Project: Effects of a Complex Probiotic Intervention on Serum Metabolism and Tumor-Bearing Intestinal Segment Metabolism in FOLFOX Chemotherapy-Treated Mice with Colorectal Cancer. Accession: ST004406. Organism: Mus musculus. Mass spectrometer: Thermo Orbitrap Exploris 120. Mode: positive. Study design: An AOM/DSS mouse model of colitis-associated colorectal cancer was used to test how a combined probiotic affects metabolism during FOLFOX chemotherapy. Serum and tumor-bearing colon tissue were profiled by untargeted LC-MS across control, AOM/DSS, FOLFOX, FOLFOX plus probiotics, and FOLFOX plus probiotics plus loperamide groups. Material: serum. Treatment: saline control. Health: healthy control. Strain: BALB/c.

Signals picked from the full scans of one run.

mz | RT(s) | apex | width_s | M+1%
812.753 | 95 | 1.0e5 | 4 | -
98.096 | 95 | 9.4e4 | 6 | -
465.389 | 95 | 8.6e4 | 5 | -
133.072 | 96 | 1.3e6 | 5 | -
88.853 | 96 | 4.6e5 | 9 | -
155.054 | 96 | 3.5e5 | 4 | -
849.625 | 96 | 2.2e5 | 7 | -
443.058 | 96 | 1.5e5 | 4 | -
910.742 | 96 | 1.2e5 | 9 | -
821.737 | 96 | 1.0e5 | 8 | -
279.232 | 96 | 1.0e5 | 6 | -
929.075 | 96 | 8.4e4 | 5 | -
89.962 | 96 | 2.2e5 | 9 | -
1087.418 | 96 | 1.3e5 | 5 | -
798.656 | 97 | 9.5e5 | 12 | -
396.311 | 97 | 8.5e5 | 9 | 22
464.387 | 97 | 2.2e5 | 9 | -
386.327 | 97 | 2.1e5 | 5 | -
925.081 | 97 | 9.9e4 | 7 | -
470.558 | 97 | 8.0e4 | 3 | -
347.000 | 97 | 7.8e4 | 4 | -
394.295 | 98 | 6.5e5 | 11 | -
471.557 | 98 | 1.3e5 | 5 | -
1039.076 | 98 | 1.1e5 | 8 | -
822.069 | 98 | 1.0e5 | 7 | -
130.065 | 98 | 7.1e5 | 7 | -
909.408 | 98 | 1.7e5 | 21 | -
181.999 | 98 | 1.0e5 | 8 | -
978.750 | 98 | 9.0e4 | 7 | -
78.175 | 99 | 1.4e6 | 3 | -
126.055 | 99 | 1.3e5 | 7 | -
78.287 | 100 | 1.9e6 | 3 | -
128.071 | 100 | 4.7e5 | 19 | -
139.050 | 100 | 4.4e5 | 3 | -
130.050 | 100 | 4.0e5 | 7 | -
81.290 | 101 | 2.6e6 | 3 | -
77.951 | 101 | 1.8e6 | 3 | -
185.071 | 101 | 1.2e6 | 2 | -
79.008 | 101 | 1.1e6 | 6 | -
420.551 | 101 | 3.3e5 | 3 | -
114.055 | 101 | 2.8e5 | 9 | -
771.639 | 102 | 2.4e6 | 3 | 42
797.654 | 102 | 2.1e6 | 12 | -
781.621 | 102 | 2.0e6 | 11 | -
159.076 | 102 | 1.9e6 | 7 | -
76.618 | 102 | 1.6e6 | 3 | -
733.994 | 102 | 1.5e6 | 3 | -
802.686 | 102 | 1.4e6 | 4 | -
735.995 | 102 | 1.4e6 | 3 | -
731.999 | 102 | 1.2e6 | 3 | -
112.050 | 102 | 1.1e6 | 4 | -
902.572 | 102 | 1.1e6 | 3 | -
737.991 | 102 | 1.0e6 | 2 | -
87.295 | 102 | 8.5e5 | 11 | -
84.181 | 102 | 8.3e5 | 3 | -
718.022 | 102 | 8.3e5 | 2 | -
836.673 | 102 | 6.5e5 | 3 | -
214.086 | 102 | 6.1e5 | 3 | -
358.980 | 102 | 6.1e5 | 2 | -
729.999 | 102 | 5.4e5 | 2 | -
116.071 | 102 | 4.7e5 | 12 | -
149.023 | 102 | 4.7e5 | 72 | -
811.594 | 102 | 4.6e5 | 2 | -
84.081 | 102 | 4.2e5 | 38 | -
84.292 | 102 | 3.8e5 | 3 | -
191.081 | 102 | 3.8e5 | 6 | -
87.407 | 102 | 3.6e5 | 11 | -
87.071 | 102 | 3.3e5 | 2 | -
146.060 | 102 | 3.3e5 | 3 | -
100.076 | 102 | 2.9e5 | 4 | -
186.066 | 102 | 2.7e5 | 5 | -
81.401 | 102 | 3.0e6 | 4 | -
769.561 | 102 | 2.9e6 | 4 | 46
704.643 | 102 | 2.2e6 | 5 | -
773.653 | 102 | 2.1e6 | 4 | 48
536.407 | 102 | 2.0e6 | 4 | 27
751.574 | 102 | 2.0e6 | 3 | 48
767.544 | 102 | 1.8e6 | 4 | -
298.114 | 102 | 1.7e6 | 4 | -
81.177 | 102 | 1.6e6 | 5 | -
810.603 | 102 | 1.6e6 | 10 | 38
118.032 | 102 | 1.4e6 | 7 | -
851.637 | 102 | 1.2e6 | 5 | -
115.086 | 102 | 1.2e6 | 5 | -
166.072 | 102 | 8.4e5 | 5 | -
739.577 | 102 | 8.1e5 | 4 | -
779.603 | 102 | 7.7e5 | 3 | -
713.556 | 102 | 6.9e5 | 6 | -
808.583 | 102 | 5.9e5 | 8 | -
803.663 | 102 | 5.9e5 | 5 | -
761.523 | 102 | 5.8e5 | 5 | -
100.039 | 102 | 4.8e5 | 23 | -
392.279 | 102 | 4.8e5 | 7 | -
358.295 | 102 | 4.8e5 | 7 | -
84.405 | 102 | 4.5e5 | 3 | -
476.306 | 102 | 4.3e5 | 9 | -
725.047 | 102 | 3.8e5 | 3 | -
82.847 | 102 | 3.2e5 | 3 | -
137.046 | 102 | 2.4e5 | 4 | -
739.513 | 103 | 3.0e6 | 7 | 49
703.702 | 103 | 2.0e6 | 6 | -
79.733 | 103 | 1.0e6 | 3 | -
1084.824 | 103 | 9.7e5 | 4 | 96
82.393 | 103 | 9.7e5 | 5 | -
726.056 | 103 | 8.9e5 | 5 | -
777.494 | 103 | 8.4e5 | 4 | -
834.596 | 103 | 7.4e5 | 6 | -
281.150 | 103 | 7.4e5 | 3 | -
171.092 | 103 | 6.1e5 | 13 | -
1080.365 | 103 | 6.0e5 | 3 | -
81.513 | 103 | 5.7e5 | 5 | -
762.590 | 103 | 5.4e5 | 7 | -
763.521 | 103 | 4.9e5 | 3 | -
566.419 | 103 | 4.8e5 | 4 | -
782.568 | 104 | 2.5e6 | 11 | 44
714.563 | 104 | 1.5e6 | 6 | -
126.066 | 104 | 1.3e6 | 5 | -
784.586 | 104 | 1.3e6 | 9 | 35
806.571 | 104 | 1.2e6 | 11 | 71
75.100 | 104 | 8.4e5 | 10 | -
699.541 | 104 | 7.4e5 | 8 | -
781.552 | 104 | 7.2e5 | 6 | -
128.082 | 104 | 7.2e5 | 13 | -
242.113 | 104 | 5.6e5 | 4 | -
82.504 | 104 | 3.8e5 | 5 | -
79.844 | 104 | 3.8e5 | 3 | -
99.092 | 104 | 3.7e5 | 9 | -
170.071 | 104 | 2.8e5 | 8 | -
175.391 | 104 | 2.8e5 | 5 | -
156.984 | 104 | 2.7e5 | 6 | -
600.406 | 104 | 2.7e5 | 3 | -
97.040 | 104 | 2.6e5 | 11 | -
302.215 | 104 | 1.3e6 | 7 | -
80.618 | 104 | 1.2e6 | 7 | -
78.510 | 104 | 1.0e6 | 5 | -
509.380 | 104 | 1.0e6 | 6 | -
176.018 | 104 | 6.2e5 | 5 | -
1076.841 | 104 | 6.2e5 | 4 | 155
614.481 | 104 | 6.0e5 | 6 | -
801.541 | 104 | 5.5e5 | 5 | -
684.203 | 104 | 4.1e5 | 68 | -
162.066 | 104 | 3.4e5 | 9 | -
103.131 | 104 | 2.4e5 | 41 | -
722.546 | 105 | 2.7e6 | 5 | 93
727.515 | 105 | 2.0e6 | 7 | 34
572.372 | 105 | 1.9e6 | 7 | -
636.496 | 105 | 1.6e6 | 7 | 37
1073.834 | 105 | 1.2e6 | 4 | 68
155.174 | 105 | 9.6e5 | 4 | -
721.541 | 105 | 8.3e5 | 5 | 57
607.299 | 105 | 7.5e5 | 6 | -
1064.841 | 105 | 7.5e5 | 5 | 131
391.777 | 105 | 6.3e5 | 4 | -
80.729 | 105 | 5.5e5 | 6 | -
761.630 | 105 | 5.3e5 | 4 | -
944.679 | 105 | 5.3e5 | 3 | -
986.229 | 105 | 4.4e5 | 3 | -
176.146 | 105 | 4.1e5 | 6 | -
145.076 | 105 | 3.6e5 | 13 | -
732.035 | 105 | 3.3e5 | 4 | -
482.404 | 105 | 2.8e5 | 6 | -
142.086 | 105 | 2.5e5 | 3 | -
174.102 | 106 | 2.0e6 | 5 | -
182.048 | 106 | 1.4e6 | 3 | -
371.264 | 106 | 1.3e6 | 4 | 41
175.896 | 106 | 9.6e5 | 7 | -
526.330 | 106 | 6.8e5 | 4 | -
410.290 | 106 | 4.4e5 | 5 | -
76.730 | 106 | 2.6e6 | 7 | -
711.542 | 106 | 2.4e6 | 7 | 41
634.481 | 106 | 1.4e6 | 6 | 37
687.543 | 106 | 1.3e6 | 7 | 40
507.363 | 106 | 9.7e5 | 5 | -
1136.674 | 106 | 6.9e5 | 4 | -
642.932 | 106 | 5.3e5 | 3 | -
76.841 | 106 | 5.0e5 | 6 | -
904.616 | 106 | 4.7e5 | 4 | -
140.118 | 106 | 4.0e5 | 11 | -
122.071 | 106 | 3.9e5 | 11 | -
158.060 | 106 | 3.1e5 | 10 | -
590.322 | 107 | 2.5e6 | 7 | -
606.296 | 107 | 1.8e6 | 6 | -
524.289 | 107 | 8.1e5 | 3 | -
267.134 | 107 | 6.4e5 | 3 | -
713.499 | 107 | 5.5e5 | 3 | -
131.081 | 107 | 3.4e5 | 5 | -
1111.673 | 108 | 2.9e6 | 5 | 74
300.199 | 108 | 2.8e6 | 5 | 26
673.527 | 108 | 1.9e6 | 6 | 47
75.061 | 108 | 1.9e6 | 6 | -
622.479 | 108 | 1.8e6 | 7 | 37
632.946 | 108 | 9.9e5 | 3 | 50
1151.798 | 108 | 6.7e5 | 3 | -
118.634 | 108 | 6.6e5 | 4 | -
75.172 | 108 | 6.5e5 | 6 | -
590.381 | 108 | 6.5e5 | 5 | -
560.369 | 108 | 4.6e5 | 3 | -
118.746 | 108 | 4.4e5 | 3 | -
620.464 | 108 | 4.2e5 | 5 | -
494.361 | 108 | 2.3e6 | 5 | 35
